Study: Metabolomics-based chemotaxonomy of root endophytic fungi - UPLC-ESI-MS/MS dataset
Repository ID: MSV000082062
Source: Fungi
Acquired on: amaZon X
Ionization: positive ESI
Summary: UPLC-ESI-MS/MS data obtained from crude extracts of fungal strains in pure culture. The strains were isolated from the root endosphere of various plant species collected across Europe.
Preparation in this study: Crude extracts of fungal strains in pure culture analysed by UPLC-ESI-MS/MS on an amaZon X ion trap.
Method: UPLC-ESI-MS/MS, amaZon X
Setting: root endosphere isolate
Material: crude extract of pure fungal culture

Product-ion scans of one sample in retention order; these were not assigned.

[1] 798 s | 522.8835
m/z (Th): 268.203,269.222,270.185,271.185,271.321,296.120,298.181,299.167
Int.: 40,23,749,133,32,46,999,182

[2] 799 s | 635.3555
m/z (Th): 291.022,292.998,295.022,310.117,375.178,377.975,405.022,421.178,422.022,433.056,462.229,463.144,484.147,491.169,508.125,513.316,554.178,617.302,618.211,619.273,633.316,633.525
Int.: 294,376,397,398,396,606,518,531,389,276,502,387,329,579,430,568,292,999,436,440,560,775

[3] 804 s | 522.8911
m/z (Th): 189.084,211.959,226.897,268.210,269.210,270.145,271.124,297.023,298.182,311.084,385.053,405.004,421.115,438.841,439.166,459.147,476.209,477.189,478.997,505.064,506.709,507.167
Int.: 47,59,82,47,56,999,190,84,875,64,95,112,58,62,248,74,44,149,49,53,45,104

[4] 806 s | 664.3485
m/z (Th): 196.897,234.959,251.091,292.996,353.897,358.928,433.147,448.961,467.023,519.022,549.088,557.366,581.492,582.459,583.210,594.585,607.151,608.236,617.401,629.430,648.164,662.462
Int.: 298,254,280,245,230,225,223,251,331,223,242,243,308,231,251,316,280,342,260,239,272,999

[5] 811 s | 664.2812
m/z (Th): 250.959,356.084,364.053,367.022,448.897,475.147,477.066,495.121,520.584,549.066,549.897,550.154,551.111,581.266,582.928,585.209,602.179,607.250,608.276,629.243,647.155,662.411
Int.: 580,685,797,926,462,606,939,455,719,799,500,450,808,915,543,575,700,915,778,897,564,999

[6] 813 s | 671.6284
m/z (Th): 335.007,335.928,381.245,390.987,413.056,472.084,472.996,474.147,500.151,505.026,506.209,573.306,586.381,588.194,591.163,610.872,611.523,613.462,624.900,625.311,652.356,653.409
Int.: 999,391,426,717,519,446,534,404,278,644,303,964,547,309,413,411,331,290,469,716,362,843

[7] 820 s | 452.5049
m/z (Th): 172.018,184.053,253.085,254.054,289.022,310.095,311.241,312.206,313.323,355.083,368.365,393.241,407.084,423.084,434.897,450.053
Int.: 272,34,59,46,165,56,38,999,195,24,80,42,107,78,25,69

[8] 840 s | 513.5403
m/z (Th): 191.896,194.896,201.990,212.866,246.937,260.022,283.991,327.009,338.896,359.897,360.856,382.959,415.246,458.147,476.179,484.099,486.209,495.303,495.858,496.096,496.371,497.460
Int.: 131,186,149,263,270,310,240,565,190,192,366,224,267,378,148,631,180,167,240,856,999,345

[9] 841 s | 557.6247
m/z (Th): 170.898,204.928,226.179,228.896,240.834,326.959,330.115,347.865,371.021,377.084,413.959,444.084,471.240,481.272,499.319,513.180,515.115,523.209,524.054,529.179,539.178,541.335
Int.: 346,873,398,347,944,649,624,518,375,458,384,303,276,642,357,573,424,313,341,558,999,610

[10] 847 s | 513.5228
m/z (Th): 199.991,222.897,228.802,271.958,283.127,295.022,312.027,327.146,349.860,370.990,390.049,403.929,422.272,430.053,461.084,468.209,470.885,484.173,485.290,495.171
Int.: 634,152,92,106,525,219,129,179,66,394,74,325,272,212,35,351,235,437,407,999

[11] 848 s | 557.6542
m/z (Th): 176.021,204.991,272.989,285.928,299.047,301.105,304.991,311.084,314.022,360.927,363.042,402.147,443.116,446.893,483.084,496.302,499.084,510.125,513.272,538.303,539.439,540.124
Int.: 223,252,150,346,834,33,559,263,207,121,20,205,342,69,132,94,270,707,249,999,336,201

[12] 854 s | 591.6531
m/z (Th): 218.021,247.929,321.022,364.678,425.053,430.022,434.053,437.085,439.147,457.272,458.210,465.133,508.986,510.103,511.053,514.116,556.147,572.993,573.192,574.179,574.402,590.117
Int.: 134,233,168,337,188,240,392,135,131,314,298,266,715,565,125,123,222,211,197,182,211,999

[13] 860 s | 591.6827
m/z (Th): 171.147,200.991,270.928,290.960,324.116,393.115,413.928,435.210,447.022,465.147,485.209,504.210,509.235,511.055,511.336,528.937,544.272,545.087,547.464,573.023,573.277,588.617
Int.: 131,292,165,142,131,161,402,403,502,167,487,167,611,272,336,317,361,614,179,194,353,999

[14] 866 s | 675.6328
m/z (Th): 196.173,253.053,321.022,336.083,352.990,379.897,388.991,419.057,449.022,449.990,463.025,463.897,542.147,555.220,556.351,571.459,597.367,606.366,617.151,628.148,647.397,658.303
Int.: 472,224,224,255,164,338,592,999,503,268,556,365,481,440,498,261,435,368,393,502,365,736

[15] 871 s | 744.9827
m/z (Th): 607.311,608.339,608.598,663.298,663.569,664.355,665.323,666.355,700.334,701.491,739.595
Int.: 142,57,27,553,73,999,116,32,42,27,61

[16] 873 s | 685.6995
m/z (Th): 195.996,382.180,405.048,430.960,456.991,459.115,487.022,493.209,515.210,515.512,568.870,603.192,617.366,621.521,623.272,630.472,640.236,641.290,657.272,666.450,667.428,668.278
Int.: 314,275,361,193,192,177,134,144,999,165,183,787,130,139,177,153,629,437,183,293,419,503

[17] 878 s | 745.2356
m/z (Th): 545.459,607.141,607.408,608.238,656.180,662.709,663.049,663.418,664.327,665.041,665.390,666.365,675.210,685.377,743.554
Int.: 61,148,69,161,23,33,32,820,999,67,240,68,26,37,46

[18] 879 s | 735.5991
m/z (Th): 366.053,439.083,457.147,506.147,511.213,592.427,615.459,624.190,628.053,635.085,635.366,647.365,653.303,653.623,654.322,654.744,655.285,656.244,689.335,712.368,717.334,733.393
Int.: 239,61,185,228,93,82,115,107,70,86,97,62,112,242,773,263,999,148,144,208,156,413

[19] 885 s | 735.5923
m/z (Th): 209.959,228.022,236.053,236.897,422.960,454.086,498.161,507.178,590.366,615.365,616.329,654.258,655.098,655.297,663.303,675.366,676.963,679.304,699.272,705.623,706.834,733.459
Int.: 198,85,203,153,115,386,144,115,162,348,242,999,148,156,89,122,184,81,140,166,237,134

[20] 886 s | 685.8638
m/z (Th): 302.990,402.866,489.145,515.088,515.374,527.094,597.240,603.270,613.178,615.271,627.242,627.450,639.459,640.249,641.185,642.084,649.460,666.429,667.026,668.240,668.457,680.303
Int.: 182,421,133,572,731,287,211,145,699,177,235,174,228,999,578,212,202,360,375,250,192,474

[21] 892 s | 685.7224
m/z (Th): 194.022,331.962,370.951,374.897,389.115,414.958,430.053,486.267,515.147,515.348,527.179,541.303,544.365,547.206,555.333,615.304,616.393,625.241,640.241,640.866,641.380,669.397
Int.: 384,732,315,683,214,190,307,74,260,37,577,259,295,47,175,408,75,999,375,616,986,416

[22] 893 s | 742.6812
m/z (Th): 315.991,533.117,558.241,576.396,607.060,608.244,663.326,664.342,665.305,675.428,689.118
Int.: 43,31,63,29,160,74,999,304,145,24,60

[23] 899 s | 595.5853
m/z (Th): 198.772,200.990,206.900,229.147,232.897,256.084,326.960,340.335,348.928,441.211,463.085,477.084,483.272,494.053,509.991,537.210,538.084,548.210,566.334,576.366,577.273,577.561
Int.: 372,433,884,722,817,347,948,578,317,422,240,278,457,353,320,999,482,440,557,386,398,246

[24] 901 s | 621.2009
m/z (Th): 200.991,221.834,233.959,283.138,357.147,407.991,411.021,437.022,447.094,486.241,500.178,532.963,537.339,559.178,566.213,574.303,575.584,576.368,587.369,602.396,603.086,619.310
Int.: 179,134,388,155,138,283,131,234,359,434,180,409,591,214,166,322,275,279,229,306,769,999

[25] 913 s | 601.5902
m/z (Th): 220.957,221.991,263.990,269.239,302.116,304.928,348.980,367.209,371.083,377.149,414.874,459.209,484.959,503.168,527.272,529.209,545.268,545.462,561.179,582.243,583.104,585.367
Int.: 26,94,44,25,57,85,999,49,27,82,150,46,130,63,152,108,56,134,91,47,188,81

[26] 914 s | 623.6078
m/z (Th): 277.010,286.897,330.928,351.866,358.990,367.163,368.897,373.959,374.927,390.952,463.057,468.915,485.022,496.928,504.807,513.053,519.240,537.083,539.178,540.430,579.336,597.241
Int.: 344,999,816,456,284,312,340,428,325,224,549,233,290,444,227,322,564,230,369,724,197,456

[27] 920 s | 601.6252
m/z (Th): 309.112,330.895,341.272,349.105,379.959,383.053,388.022,444.960,466.991,483.142,521.022,521.341,567.272,583.322
Int.: 89,209,999,46,386,280,654,460,650,119,618,551,347,37

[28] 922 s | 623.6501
m/z (Th): 254.053,258.772,270.985,286.959,300.959,348.865,366.991,398.053,427.990,463.114,477.991,525.079,539.239,540.333,542.179,559.365,565.958,568.299,580.298,589.490,605.218,608.647
Int.: 668,525,119,525,588,216,646,640,999,303,651,116,347,203,396,589,212,120,106,699,452,795

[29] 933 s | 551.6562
m/z (Th): 183.866,298.252,311.173,313.146,317.051,338.955,348.928,396.115,424.991,434.115,473.897,474.129,489.079,507.207,532.397
Int.: 134,515,40,66,60,29,92,196,145,139,90,35,27,999,172

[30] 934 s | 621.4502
m/z (Th): 194.898,220.927,277.115,299.053,320.959,326.955,379.053,410.897,493.302,500.148,511.803,518.301,539.114,540.178,559.270,563.173,595.272,601.302,602.428,603.177,603.440,619.303
Int.: 155,132,187,176,411,37,100,160,95,262,199,111,114,643,109,71,235,88,166,999,283,187

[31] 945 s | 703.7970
m/z (Th): 262.950,363.928,419.068,419.928,531.147,569.209,570.274,571.195,588.178,591.178,607.365,612.303,621.394,622.255,631.427,645.496,658.522,660.553,672.521,685.397,687.146,702.179
Int.: 307,113,367,344,138,999,525,102,126,136,84,344,163,107,78,112,175,79,96,164,139,112

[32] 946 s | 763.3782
m/z (Th): 413.053,424.053,544.928,563.232,569.710,574.303,621.371,623.022,642.772,643.429,679.460,680.739,681.256,681.468,681.962,682.355,683.439,691.303,695.459,737.490,738.460,743.428
Int.: 44,165,115,90,154,87,141,82,130,63,44,41,329,97,62,999,304,76,83,44,41,172

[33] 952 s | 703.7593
m/z (Th): 231.145,291.084,383.050,386.020,391.082,418.901,419.056,419.866,421.052,503.112,504.116,505.334,515.206,586.366,612.480,617.266,621.177,622.147,622.364,641.564,685.268,687.573
Int.: 160,243,86,109,141,431,289,929,147,462,438,714,27,346,34,77,145,667,130,387,999,38

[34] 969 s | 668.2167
m/z (Th): 271.164,418.991,510.116,530.148,540.147,584.365,586.282,586.449,587.336,588.362,589.325,633.365
Int.: 67,20,42,20,28,39,531,58,999,285,38,32

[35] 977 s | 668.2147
m/z (Th): 238.051,305.958,359.990,392.022,392.866,412.051,418.802,434.960,510.267,557.113,557.264,582.147,585.252,586.376,587.333,588.316,598.178,611.334,632.276,649.510,651.612
Int.: 39,49,48,108,164,264,54,185,42,212,105,220,63,612,999,214,121,84,255,55,30

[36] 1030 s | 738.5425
m/z (Th): 217.272,259.079,260.043,276.148,277.084,300.070,367.148,457.107,469.460,475.196,546.493,558.404,559.460,560.318,561.339,576.329,576.529,576.882,577.335,577.536,599.438,654.156
Int.: 137,337,134,341,99,113,143,117,130,144,121,999,732,229,218,368,365,122,270,137,232,231

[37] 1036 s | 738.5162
m/z (Th): 258.897,276.036,276.210,277.075,304.959,474.178,475.209,498.175,557.241,558.372,559.247,559.425,560.412,561.505,576.353,577.285,599.366,599.552,656.460,678.959,718.803,736.303
Int.: 74,244,94,114,73,85,82,182,106,999,191,76,211,227,216,151,109,94,81,173,102,72

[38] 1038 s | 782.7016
m/z (Th): 371.022,425.177,479.151,479.310,486.834,527.240,529.178,578.117,599.240,603.397,637.301,654.366,655.679,656.341,675.085,700.928,701.585,713.616,719.830,739.271,745.366,747.521
Int.: 314,127,135,62,197,438,283,223,75,485,90,231,327,160,512,413,304,400,44,156,999,194

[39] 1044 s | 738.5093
m/z (Th): 259.172,260.129,276.062,277.116,397.053,456.086,457.209,480.053,558.360,559.382,560.431,561.522,576.449,577.261,599.334,664.053,676.621,691.397,692.397,693.335,695.955,724.961
Int.: 341,125,507,139,252,174,101,96,999,154,174,107,263,181,66,76,131,45,83,149,59,86
